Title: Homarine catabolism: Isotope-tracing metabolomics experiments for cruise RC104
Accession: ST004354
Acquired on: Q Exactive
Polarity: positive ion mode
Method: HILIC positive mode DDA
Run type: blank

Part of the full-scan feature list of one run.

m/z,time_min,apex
96.0529,17.52,5.7e3
207.9140,17.52,5.6e3
256.1654,17.52,4.8e3
234.1334,17.54,6.3e3
195.1220,17.54,4.8e3
346.8585,17.56,5.9e3
318.8425,17.56,5.7e3
230.2476,17.56,5.1e3
182.0315,17.59,6.8e3
321.9006,17.61,7.7e3
184.0029,17.61,7.3e3
182.9689,17.61,6.1e3
190.0497,17.61,6.0e3
422.8942,17.61,5.0e3
211.1692,17.61,4.9e3
155.1066,17.63,5.5e3
160.9013,17.66,6.7e3
87.0558,17.66,6.4e3
221.0232,17.68,1.2e4
123.0489,17.68,5.9e3
95.0189,17.71,8.7e3
138.9871,17.71,6.3e3
166.0499,17.71,6.1e3
264.9092,17.71,6.0e3
124.0969,17.71,5.4e3
142.9480,17.71,4.7e3
211.9518,17.73,2.4e4
100.0509,17.73,5.8e3
183.1604,17.73,5.6e3
108.0559,17.73,5.0e3
198.8960,17.76,5.5e3
154.0049,17.76,5.4e3
99.0921,17.76,5.4e3
247.9065,17.78,7.1e3
149.0597,17.78,6.3e3
183.9650,17.78,5.9e3
218.9840,17.78,5.7e3
222.1123,17.80,6.8e3
392.8552,17.80,6.3e3
171.1378,17.80,5.5e3
